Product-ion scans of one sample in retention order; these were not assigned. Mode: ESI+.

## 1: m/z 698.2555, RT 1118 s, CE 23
TALL (>50%) at m/z 102.1276 / 295.1037.
MEDIUM (15-50%) at m/z 221.0840 / 239.0949 / 369.1222 / 481.4241 / 537.4882.
SHORT (<15%) at m/z 97.1169 / 124.9864 / 177.1152 / 225.0423 / 246.0920 / 453.3978 / 509.4568 / 565.9548.

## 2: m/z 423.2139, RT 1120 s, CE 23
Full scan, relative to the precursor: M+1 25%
TALL (>50%) at m/z 423.2139.
SHORT (<15%) at m/z 78.0623 / 89.0595 / 91.9410 / 104.8835 / 133.0858 / 152.9363 / 253.0988 / 363.7920.

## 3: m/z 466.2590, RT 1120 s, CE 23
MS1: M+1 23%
TALL (>50%) at m/z 107.9666 / 202.0656 / 381.1673.
MEDIUM (15-50%) at m/z 59.9467 / 65.0597 / 68.0310 / 89.0346 / 140.9078 / 172.2199 / 256.9579 / 420.7246 / 420.9340.

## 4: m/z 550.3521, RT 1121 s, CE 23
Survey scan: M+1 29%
TALL (>50%) at m/z 159.8920 / 171.9852 / 176.9613 / 219.0717 / 263.9311 / 302.1490 / 423.0319.

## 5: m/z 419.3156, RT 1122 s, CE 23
TALL (>50%) at m/z 59.9719 / 104.0537 / 120.8538 / 159.8659 / 198.0726 / 235.9481 / 363.1717.

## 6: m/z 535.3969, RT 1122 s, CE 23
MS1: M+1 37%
TALL (>50%) at m/z 535.3964.
SHORT (<15%) at m/z 126.8808 / 187.7763 / 281.0526 / 299.0614 / 359.0274 / 399.1766 / 415.0366 / 429.4335 / 441.6917 / 445.7025 / 493.2542.

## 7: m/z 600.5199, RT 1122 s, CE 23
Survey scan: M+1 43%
TALL (>50%) at m/z 89.0597 / 183.1270 / 279.9676 / 344.2746 / 433.6863.

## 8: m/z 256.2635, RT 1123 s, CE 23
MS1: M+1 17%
TALL (>50%) at m/z 256.2633.
SHORT (<15%) at m/z 256.1853.

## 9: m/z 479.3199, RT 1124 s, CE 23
TALL (>50%) at m/z 119.9188 / 162.0982 / 281.1165 / 389.8704 / 421.3918 / 469.7625.

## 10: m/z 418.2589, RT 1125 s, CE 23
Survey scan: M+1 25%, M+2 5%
TALL (>50%) at m/z 61.9613 / 69.0499 / 72.8753 / 140.1385 / 218.8449 / 270.9427 / 418.2607.

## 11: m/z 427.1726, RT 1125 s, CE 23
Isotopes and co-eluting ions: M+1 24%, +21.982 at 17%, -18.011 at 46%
TALL (>50%) at m/z 427.1724.
SHORT (<15%) at m/z 139.8414.

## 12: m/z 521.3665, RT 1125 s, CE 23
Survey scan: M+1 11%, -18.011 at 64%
TALL (>50%) at m/z 85.0076 / 149.0445 / 214.8992 / 265.1502 / 343.2810 / 355.2508 / 453.2254.

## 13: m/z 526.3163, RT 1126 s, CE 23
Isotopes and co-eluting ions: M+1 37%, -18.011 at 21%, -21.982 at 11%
TALL (>50%) at m/z 441.2242.
MEDIUM (15-50%) at m/z 107.9666 / 327.2010.
SHORT (<15%) at m/z 70.9838 / 133.0854 / 342.2513 / 457.3896.

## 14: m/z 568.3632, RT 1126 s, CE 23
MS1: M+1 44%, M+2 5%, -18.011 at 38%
TALL (>50%) at m/z 483.2725.
MEDIUM (15-50%) at m/z 82.0476 / 231.8761 / 290.9668 / 321.6592 / 387.8663 / 437.1265.

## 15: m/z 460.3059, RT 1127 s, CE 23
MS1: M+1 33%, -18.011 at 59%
TALL (>50%) at m/z 53.9355 / 82.9449 / 449.4645.
MEDIUM (15-50%) at m/z 161.9260.

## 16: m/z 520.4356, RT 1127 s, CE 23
TALL (>50%) at m/z 63.9451 / 82.9256 / 93.0443 / 147.9841 / 202.0656 / 371.9294.
MEDIUM (15-50%) at m/z 259.2293.

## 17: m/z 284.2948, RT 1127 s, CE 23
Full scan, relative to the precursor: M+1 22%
TALL (>50%) at m/z 284.2946.

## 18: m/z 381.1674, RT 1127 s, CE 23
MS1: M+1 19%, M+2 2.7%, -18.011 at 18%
TALL (>50%) at m/z 381.1672.
SHORT (<15%) at m/z 259.0011.

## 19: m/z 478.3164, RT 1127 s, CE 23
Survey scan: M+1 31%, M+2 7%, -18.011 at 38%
TALL (>50%) at m/z 56.2608 / 72.1782 / 94.6162 / 95.5122 / 121.0424 / 387.5974 / 388.4342.

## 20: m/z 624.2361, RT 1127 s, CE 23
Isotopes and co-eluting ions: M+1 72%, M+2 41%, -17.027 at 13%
TALL (>50%) at m/z 156.8436 / 239.0950 / 295.1035 / 373.8971 / 406.3219.

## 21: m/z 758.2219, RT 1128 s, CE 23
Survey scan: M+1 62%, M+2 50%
TALL (>50%) at m/z 299.0619 / 429.0890.
MEDIUM (15-50%) at m/z 281.0510 / 355.0697 / 359.0281 / 415.0367 / 503.1074.
SHORT (<15%) at m/z 95.9563 / 113.8738 / 126.0180 / 130.9527 / 149.0453 / 167.0561 / 221.0842 / 223.0645 / 225.0435 / 239.0948 / 240.8109 / 295.1028 / 339.0919 / 341.0186 / 429.1245 / 739.1100 / 758.2213.

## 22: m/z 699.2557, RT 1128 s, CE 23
TALL (>50%) at m/z 102.1277.
MEDIUM (15-50%) at m/z 509.4549.
SHORT (<15%) at m/z 103.1312 / 198.8210 / 221.0846 / 239.0953 / 295.1042 / 369.7153 / 397.3299 / 469.0692 / 538.4852 / 595.8218 / 676.0569.

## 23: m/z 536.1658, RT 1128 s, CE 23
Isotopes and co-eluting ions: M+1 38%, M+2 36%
TALL (>50%) at m/z 299.0612 / 415.0366.
MEDIUM (15-50%) at m/z 87.8922 / 100.0785 / 118.1400 / 208.0296 / 218.8845 / 281.0508 / 296.2488 / 311.7914 / 394.7982 / 503.1075.

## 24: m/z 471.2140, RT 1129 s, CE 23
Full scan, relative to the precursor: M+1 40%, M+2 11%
TALL (>50%) at m/z 471.2139.
SHORT (<15%) at m/z 72.1008 / 225.2325.

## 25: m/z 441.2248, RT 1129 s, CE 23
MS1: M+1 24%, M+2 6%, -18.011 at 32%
TALL (>50%) at m/z 441.2244.
SHORT (<15%) at m/z 441.1908 / 441.2974.

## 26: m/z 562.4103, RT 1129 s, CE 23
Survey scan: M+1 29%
TALL (>50%) at m/z 66.0642 / 313.2219 / 469.8984 / 475.0027.
MEDIUM (15-50%) at m/z 121.8372 / 353.2560.

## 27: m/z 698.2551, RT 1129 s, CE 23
TALL (>50%) at m/z 102.1277.
MEDIUM (15-50%) at m/z 221.0847 / 239.0945 / 295.1036 / 369.1210 / 509.4580 / 537.4873.
SHORT (<15%) at m/z 87.9963 / 103.8873 / 144.1271 / 225.0433 / 244.9828 / 290.0712 / 397.3309.

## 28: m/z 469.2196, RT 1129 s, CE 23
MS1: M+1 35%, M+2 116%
TALL (>50%) at m/z 469.2193.
SHORT (<15%) at m/z 84.9930 / 202.0656 / 254.9484 / 348.9400.

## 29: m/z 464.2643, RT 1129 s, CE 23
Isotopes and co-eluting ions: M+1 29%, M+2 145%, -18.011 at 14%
TALL (>50%) at m/z 229.7867 / 368.9803 / 407.9801 / 435.4963 / 446.0421.

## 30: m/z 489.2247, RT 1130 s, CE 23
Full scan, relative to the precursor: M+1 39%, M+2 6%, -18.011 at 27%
TALL (>50%) at m/z 489.2244.
SHORT (<15%) at m/z 170.8275 / 220.9219 / 235.8764 / 377.1863 / 418.9946 / 433.2496.

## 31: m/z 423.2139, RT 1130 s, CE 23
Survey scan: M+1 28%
TALL (>50%) at m/z 423.2139.
SHORT (<15%) at m/z 65.0375 / 89.0596 / 121.1023 / 133.0860 / 370.9451.

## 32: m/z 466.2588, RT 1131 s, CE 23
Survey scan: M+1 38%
TALL (>50%) at m/z 107.9668 / 381.1672.
MEDIUM (15-50%) at m/z 73.8824 / 106.9542 / 151.0448 / 253.1956 / 350.2141 / 378.9694.

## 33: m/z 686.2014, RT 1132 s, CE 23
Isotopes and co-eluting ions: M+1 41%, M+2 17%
TALL (>50%) at m/z 431.0868.
MEDIUM (15-50%) at m/z 355.0689 / 356.0697 / 357.0671 / 361.0268 / 429.0887 / 430.0897 / 686.2039.
SHORT (<15%) at m/z 142.8896 / 149.0446 / 158.0331 / 221.0845 / 223.0639 / 239.0953 / 299.0619 / 301.0630 / 341.0189 / 343.0171 / 359.0293 / 360.0282 / 437.7665 / 472.2916 / 491.0553 / 510.7581 / 570.5483 / 631.2994.

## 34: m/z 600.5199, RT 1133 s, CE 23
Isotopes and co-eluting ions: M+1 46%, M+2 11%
TALL (>50%) at m/z 77.1067 / 92.1117 / 111.0602 / 133.0859 / 304.9683 / 415.2555.

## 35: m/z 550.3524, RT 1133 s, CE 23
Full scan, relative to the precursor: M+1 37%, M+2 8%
TALL (>50%) at m/z 69.0327 / 139.9637 / 142.1589 / 148.9603 / 163.0251 / 238.8332 / 482.0641.

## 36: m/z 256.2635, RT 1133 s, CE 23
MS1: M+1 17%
TALL (>50%) at m/z 256.2632.

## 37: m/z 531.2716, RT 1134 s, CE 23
TALL (>50%) at m/z 531.2718.
SHORT (<15%) at m/z 77.0732 / 155.1500 / 202.0656 / 208.8212 / 349.3350 / 370.3050 / 443.3063 / 490.5557.

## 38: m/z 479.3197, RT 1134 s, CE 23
TALL (>50%) at m/z 61.9780 / 120.9671 / 176.0180 / 200.8551 / 202.0654.

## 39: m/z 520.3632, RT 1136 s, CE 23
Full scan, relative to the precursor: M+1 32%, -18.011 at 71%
TALL (>50%) at m/z 159.1878 / 171.0236 / 198.0692 / 455.8205.

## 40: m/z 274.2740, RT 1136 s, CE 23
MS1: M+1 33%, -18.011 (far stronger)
TALL (>50%) at m/z 274.2740.
SHORT (<15%) at m/z 50.6421 / 55.1059 / 81.2067 / 97.3342 / 170.1314 / 202.0658.

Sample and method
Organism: Homo sapiens
Acquired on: Thermo Orbitrap Exploris 240
Study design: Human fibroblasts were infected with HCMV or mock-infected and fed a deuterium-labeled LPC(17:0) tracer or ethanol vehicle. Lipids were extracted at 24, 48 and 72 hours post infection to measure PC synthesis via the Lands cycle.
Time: 72 hours post infection
Strain: HFF-hTERT fibroblasts
Treatment: mock infection
Material: cultured fibroblast cells
This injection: sample source: Primary human fibroblast cells (HFF)
Study: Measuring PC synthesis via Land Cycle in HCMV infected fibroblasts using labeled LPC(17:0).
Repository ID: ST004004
